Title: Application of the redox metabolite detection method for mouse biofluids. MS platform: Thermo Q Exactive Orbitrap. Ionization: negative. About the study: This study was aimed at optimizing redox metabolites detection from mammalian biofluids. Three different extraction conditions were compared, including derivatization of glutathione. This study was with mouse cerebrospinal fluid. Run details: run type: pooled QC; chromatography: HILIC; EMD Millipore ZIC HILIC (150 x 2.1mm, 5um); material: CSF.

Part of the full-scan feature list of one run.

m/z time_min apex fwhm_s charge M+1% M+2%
436.025 8.99 1.0e5 4 - - -
394.053 8.99 8.9e4 4 - - -
353.995 8.99 8.7e4 4 - - -
380.030 8.99 8.0e4 4 - - -
390.999 8.99 8.0e4 4 - - -
579.042 9.01 4.6e4 31 - - -
359.026 9.01 4.5e4 12 - - -
488.205 9.01 3.9e4 22 - - -
233.156 9.01 1.6e5 4 - - -
570.048 9.01 1.4e5 13 - - -
565.038 9.04 3.2e5 21 - - -
362.049 9.04 1.9e5 4 - - -
239.060 9.04 1.3e5 4 - - -
520.036 9.04 1.2e5 4 - - -
393.015 9.06 6.8e5 15 - - -
487.202 9.06 3.9e5 7 - - -
350.051 9.06 3.1e5 13 - - -
282.253 9.06 1.5e5 4 - - -
364.042 9.08 1.6e5 9 - - -
566.042 9.08 1.3e5 6 - - -
351.035 9.08 6.9e4 13 - - -
543.061 9.08 4.4e4 22 1 27 -
393.050 9.09 6.3e5 21 - - -
234.992 9.09 4.9e5 12 - - -
276.988 9.09 4.1e5 4 - - -
437.021 9.09 3.9e5 16 1 7 -
83.014 9.09 3.9e5 49 - - -
277.944 9.09 3.5e5 6 - - -
300.040 9.09 2.7e5 16 - - -
229.987 9.09 2.3e5 6 - - -
260.993 9.09 2.0e5 3 - - -
550.061 9.09 1.9e5 4 - - -
88.012 9.09 1.9e5 9 - - -
347.044 9.09 1.8e5 4 - - -
297.153 9.09 1.7e5 4 - - -
574.035 9.09 1.7e5 4 - - -
539.025 9.09 1.5e5 4 - - -
533.060 9.09 1.5e5 4 - - -
428.933 9.09 1.5e5 4 - - -
433.006 9.09 1.4e5 4 - - -
131.035 9.11 4.0e5 24 - - -
86.001 9.11 3.7e5 18 - - -
441.181 9.11 3.6e5 7 - - -
265.149 9.11 2.8e5 17 - - -
549.059 9.11 2.5e5 17 - - -
375.016 9.11 2.2e5 10 - - -
502.221 9.11 1.6e5 4 - - -
473.186 9.11 1.5e5 4 - - -
363.041 9.14 4.9e5 18 - - -
389.015 9.14 4.6e5 22 - - -
419.011 9.14 1.7e5 4 - - -
386.114 9.14 1.2e5 4 - - -
73.030 9.16 4.4e5 16 - - -
322.022 9.16 3.2e5 7 - - -
256.237 9.16 2.0e5 4 - - -
249.150 9.16 1.4e5 7 - - -
557.059 9.16 1.2e5 28 - - -
124.008 9.19 6.7e5 18 - - -
361.048 9.19 5.7e5 25 1 24 -
157.015 9.19 3.5e5 21 - - -
535.076 9.19 2.6e5 22 1 10 -
233.156 9.19 1.3e5 299 - - -
373.030 9.19 1.2e5 7 - - -
582.037 9.19 1.1e5 6 - - -
426.938 9.20 4.8e5 3 1 10 20
260.993 9.20 2.5e5 3 - - -
276.988 9.20 1.0e5 6 - - -
392.066 9.20 6.6e4 7 - - -
364.992 9.20 5.6e4 6 - - -
332.063 9.20 5.0e4 7 - - -
347.044 9.20 4.6e4 6 - - -
539.025 9.20 4.3e4 6 - - -
409.044 9.20 4.3e4 6 - - -
197.008 9.21 5.6e5 34 - - -
573.033 9.21 2.6e5 12 - - -
533.060 9.21 1.5e5 6 - - -
235.171 9.21 1.5e5 4 - - -
229.987 9.21 1.2e5 3 - - -
350.977 9.21 1.0e5 3 - - -
182.009 9.23 3.4e5 16 - - -
396.999 9.23 1.6e5 11 - - -
339.058 9.23 1.5e5 4 - - -
309.020 9.23 1.2e5 15 - - -
229.977 9.26 3.4e5 16 - - -
261.150 9.26 2.0e5 217 - - -
93.035 9.26 1.5e5 139 - - -
227.072 9.26 1.1e5 4 - - -
279.233 9.26 1.0e5 11 - - -
351.036 9.26 1.0e5 4 - - -
261.074 9.26 9.6e4 13 - - -
573.058 9.26 9.0e4 6 - - -
127.052 9.28 3.8e5 15 - - -
264.161 9.28 1.5e5 4 - - -
168.082 9.28 1.5e5 211 - - -
223.029 9.28 1.3e5 4 - - -
407.013 9.28 1.0e5 14 - - -
371.068 9.28 6.6e4 4 - - -
138.020 9.31 3.9e5 18 - - -
391.033 9.31 2.5e5 12 1 3 -
101.061 9.31 2.1e5 139 - - -
87.045 9.31 1.9e5 139 - - -
332.063 9.31 1.7e5 3 - - -
88.004 9.31 1.6e5 66 - - -
349.043 9.31 1.5e5 15 - - -
80.965 9.31 1.5e5 139 - - -
357.028 9.31 9.6e4 4 - - -
362.050 9.31 9.5e4 4 - - -
319.049 9.31 9.4e4 9 - - -
116.983 9.31 9.1e4 10 - - -
366.069 9.31 9.0e4 4 - - -
228.997 9.31 8.4e4 4 - - -
533.060 9.31 8.4e4 4 - - -
279.940 9.31 8.0e4 9 - - -
276.988 9.31 7.5e4 3 - - -
409.044 9.31 7.0e4 4 - - -
350.977 9.31 6.5e4 4 - - -
391.070 9.31 5.7e4 4 - - -
519.097 9.31 5.6e4 4 - - -
428.933 9.31 5.6e4 3 - - -
394.065 9.31 5.6e4 4 - - -
257.982 9.33 5.6e5 3 - - -
259.985 9.33 1.2e5 3 - - -
260.993 9.33 1.1e5 4 - - -
592.982 9.33 5.0e4 3 - - -
614.965 9.33 4.5e4 4 - - -
112.988 9.33 4.0e5 12 - - -
201.022 9.33 3.0e5 18 - - -
278.999 9.33 2.9e5 18 - - -
161.010 9.33 1.6e5 22 - - -
384.020 9.33 1.0e5 4 - - -
114.937 9.33 9.3e4 15 - - -
374.054 9.33 9.0e4 3 - - -
228.205 9.33 8.2e4 4 - - -
381.983 9.33 5.8e4 4 - - -
364.992 9.33 5.7e4 6 - - -
347.044 9.33 5.4e4 4 - - -
302.053 9.33 4.7e4 6 - - -
128.036 9.36 4.3e5 42 - - -
119.035 9.36 3.1e5 31 - - -
376.042 9.36 2.2e5 9 1 30 -
185.112 9.36 2.0e5 183 - - -
337.999 9.36 1.4e5 13 - - -
88.988 9.36 1.3e5 10 - - -
369.058 9.36 1.2e5 18 - - -
96.978 9.36 1.2e5 25 - - -
591.946 9.36 8.8e4 6 1 35 -
163.062 9.36 7.7e4 23 - - -
339.058 9.36 7.3e4 17 - - -
227.072 9.36 5.7e4 7 - - -
241.145 9.36 4.9e4 4 - - -
224.084 9.36 4.3e4 4 - - -
338.074 9.36 4.1e4 4 - - -
267.233 9.36 3.9e4 4 - - -
239.060 9.38 9.8e4 8 - - -
175.043 9.38 2.5e5 4 - - -
75.009 9.38 1.2e5 15 - - -
200.026 9.38 7.6e4 10 - - -
254.222 9.38 5.8e4 4 - - -
233.192 9.38 4.1e4 4 - - -
389.035 9.41 2.1e5 18 1 29 -
327.035 9.41 1.7e5 17 - - -
151.040 9.41 1.4e5 153 - - -
587.051 9.41 1.3e5 9 1 11 -
407.046 9.41 8.4e4 14 - - -
278.003 9.41 5.8e4 12 - - -
317.034 9.41 5.8e4 3 - - -
345.045 9.41 5.7e4 11 - - -
141.093 9.41 4.9e4 36 - - -
409.010 9.41 4.3e4 6 - - -
265.084 9.41 4.0e4 9 - - -
341.110 9.43 2.1e5 13 1 22 -
145.051 9.43 7.0e4 52 - - -
167.045 9.43 5.5e4 6 - - -
152.036 9.43 4.7e4 11 - - -
356.977 9.43 4.2e4 15 - - -
86.001 9.43 3.9e4 7 - - -
257.982 9.46 6.5e5 4 1 14 22
115.040 9.46 1.5e5 138 - - -
175.047 9.46 1.2e5 5 - - -
74.991 9.46 8.6e4 41 - - -
321.986 9.46 7.5e4 2 - - -
350.977 9.46 7.2e4 4 - - -
278.948 9.46 7.2e4 6 - - -
229.987 9.46 7.1e4 2 - - -
276.988 9.46 6.9e4 3 - - -
390.050 9.46 5.6e4 4 - - -
251.053 9.46 5.2e4 12 - - -
416.948 9.46 4.7e4 4 - - -
224.084 9.46 4.6e4 9 - - -
194.992 9.46 4.2e4 15 - - -
173.083 9.46 4.1e4 12 - - -
121.041 9.46 4.1e4 8 - - -
215.006 9.46 3.9e4 12 - - -
571.000 9.48 5.9e5 3 1 23 8
426.939 9.48 2.4e5 4 1 14 15
260.994 9.48 1.0e5 3 - - -
332.064 9.48 1.0e5 3 - - -
592.983 9.48 7.3e4 3 - - -
95.980 9.48 1.5e5 75 - - -
237.125 9.48 9.3e4 89 - - -
